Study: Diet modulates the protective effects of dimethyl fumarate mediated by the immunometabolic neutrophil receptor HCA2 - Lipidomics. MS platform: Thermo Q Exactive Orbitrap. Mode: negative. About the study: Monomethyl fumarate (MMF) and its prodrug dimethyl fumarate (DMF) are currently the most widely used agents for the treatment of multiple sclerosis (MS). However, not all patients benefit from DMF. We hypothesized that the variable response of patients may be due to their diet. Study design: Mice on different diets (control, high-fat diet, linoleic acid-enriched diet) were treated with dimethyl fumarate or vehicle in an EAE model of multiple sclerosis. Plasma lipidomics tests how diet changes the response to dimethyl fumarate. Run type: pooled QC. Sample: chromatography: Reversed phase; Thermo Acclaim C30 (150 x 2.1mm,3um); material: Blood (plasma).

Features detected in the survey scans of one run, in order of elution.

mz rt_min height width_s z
1915.1785 12.50 9.2e4 16 1
1789.2051 12.50 7.8e4 14 -
915.6008 12.56 6.1e5 20 1
1736.2039 12.56 6.0e5 13 1
1464.8956 12.56 5.0e5 16 1
1804.1918 12.56 3.9e5 13 1
856.5233 12.56 3.3e5 17 -
1002.5392 12.56 3.2e5 20 1
1070.5275 12.56 3.1e5 20 1
846.5795 12.56 3.1e5 16 1
900.6358 12.56 2.5e5 23 1
856.5404 12.56 2.5e5 17 -
1138.5171 12.56 2.1e5 17 -
1873.1785 12.56 2.1e5 13 1
938.6116 12.56 2.1e5 20 -
1062.5788 12.56 1.8e5 23 -
1016.5501 12.56 1.3e5 13 -
1942.1685 12.56 1.2e5 26 -
1830.2018 12.56 1.0e5 14 1
938.5381 12.56 5.8e4 29 -
1128.5605 12.62 5.2e5 16 1
810.6043 12.62 3.5e5 26 1
702.5463 12.62 3.4e5 26 1
1196.5480 12.62 2.8e5 20 -
965.6203 12.67 4.6e5 13 1
892.6446 12.67 4.3e5 20 1
1033.6091 12.67 2.4e5 13 -
942.5688 12.72 6.0e5 12 -
1590.8484 12.72 5.8e5 12 1
1277.8102 12.72 4.9e5 12 1
906.6243 12.72 4.9e5 16 1
878.6005 12.72 3.5e5 12 1
1496.8819 12.72 2.1e5 12 -
2266.4807 12.72 2.0e5 13 1
1781.1984 12.72 1.1e5 26 -
2336.4714 12.72 9.9e4 20 -
871.6225 12.78 6.2e5 43 1
1730.1745 12.78 3.2e5 21 -
1849.1805 12.78 3.0e5 9 -
2310.4604 12.78 2.9e5 13 1
